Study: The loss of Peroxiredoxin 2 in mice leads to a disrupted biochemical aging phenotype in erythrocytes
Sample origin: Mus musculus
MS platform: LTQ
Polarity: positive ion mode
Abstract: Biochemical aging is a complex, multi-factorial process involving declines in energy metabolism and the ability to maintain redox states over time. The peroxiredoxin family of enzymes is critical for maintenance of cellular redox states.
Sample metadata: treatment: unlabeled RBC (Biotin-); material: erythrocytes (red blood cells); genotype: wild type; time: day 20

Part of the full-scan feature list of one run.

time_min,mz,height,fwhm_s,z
5.46,155.1,1.1e4,6,-
5.47,778.5,4.9e4,5,-
5.47,424.2,4.4e4,7,-
5.47,240.2,3.9e4,2,-
5.47,675.2,2.4e4,8,-
5.47,160.3,2.3e4,7,-
5.47,499.2,2.1e4,5,-
5.47,796.5,1.8e4,3,-
5.47,869.7,1.4e4,5,-
5.47,489.3,4.7e4,3,-
5.47,469.1,4.3e4,2,-
5.47,838.4,3.5e4,3,-
5.47,523.6,3.1e4,3,-
5.47,735.4,2.8e4,3,-
5.47,462.3,2.7e4,10,-
5.47,768.1,1.9e4,3,-
5.47,748.7,1.8e4,7,-
5.47,668.7,1.3e4,5,-
5.48,717.3,5.9e4,1,-
5.48,718.6,5.7e4,1,-
5.48,326.2,5.4e4,3,-
5.48,646.9,4.3e4,4,-
5.48,650.4,4.0e4,5,-
5.48,739.9,3.7e4,2,-
5.48,228.3,3.6e4,3,-
5.48,745.6,3.5e4,4,-
5.48,511.3,3.0e4,4,-
5.48,846.0,2.6e4,5,-
5.48,623.3,2.5e4,10,-
5.48,714.3,2.4e4,3,-
5.48,738.3,2.2e4,3,-
5.48,826.7,2.2e4,3,-
5.48,822.5,2.1e4,5,-
5.48,819.6,2.1e4,2,-
5.48,712.2,1.7e4,4,-
5.48,513.1,1.7e4,3,-
5.48,407.5,6.4e4,20,-
5.48,365.2,6.1e4,3,-
5.48,338.1,5.9e4,2,-
5.48,611.5,5.7e4,3,-
5.48,321.2,5.1e4,4,-
5.48,369.5,4.7e4,5,-
5.48,104.3,4.4e4,1,-
5.48,364.1,4.3e4,3,-
5.48,741.3,4.1e4,8,-
5.48,483.2,3.8e4,3,-
5.48,732.3,3.8e4,1,1
5.48,716.3,3.5e4,3,-
5.48,485.2,2.7e4,9,-
5.48,618.5,2.7e4,5,-
5.48,739.5,2.7e4,3,-
5.48,922.5,2.6e4,2,-
5.48,772.2,2.6e4,4,-
5.48,752.5,2.3e4,7,-
5.48,846.6,2.1e4,9,-
5.48,656.4,2.0e4,2,-
5.48,751.4,2.0e4,6,-
5.48,847.8,1.9e4,6,-
5.48,555.4,1.8e4,4,-
5.48,681.6,1.6e4,4,-
5.48,641.3,1.6e4,5,-
5.48,593.5,1.5e4,3,-
5.48,658.2,1.5e4,2,-
5.48,557.3,1.3e4,3,-
5.49,746.6,4.5e4,3,-
5.49,724.1,4.0e4,4,-
5.49,510.4,3.8e4,2,-
5.49,614.2,3.4e4,5,-
5.49,692.5,3.3e4,5,1
5.49,452.3,2.4e4,8,-
5.49,348.2,2.2e4,7,-
5.49,787.6,2.1e4,4,-
5.49,737.6,2.1e4,5,-
5.49,624.5,2.0e4,9,-
5.49,799.3,1.6e4,6,-
5.49,963.2,1.3e4,4,-
5.50,505.3,6.1e4,2,1
5.50,550.3,5.9e4,4,-
5.50,392.1,5.6e4,18,-
5.50,622.2,4.3e4,4,-
5.50,210.2,2.6e4,10,-
5.50,694.2,2.6e4,3,-
5.50,672.4,2.4e4,3,-
5.50,794.5,2.3e4,6,1
5.50,905.3,1.8e4,7,-
5.50,211.2,1.6e4,4,-
5.50,233.2,1.5e4,7,-
5.50,877.4,1.5e4,2,-
5.50,500.2,6.7e4,2,-
5.50,301.4,4.1e4,4,-
5.50,604.4,3.8e4,2,-
5.50,862.7,2.9e4,7,-
5.50,436.6,2.6e4,4,-
5.50,159.2,2.5e4,22,-
5.50,748.1,2.2e4,3,-
5.50,672.6,2.2e4,5,-
5.50,630.2,2.1e4,6,-
5.50,388.3,2.1e4,4,-
5.50,653.5,2.1e4,3,-
5.50,780.5,1.7e4,3,-
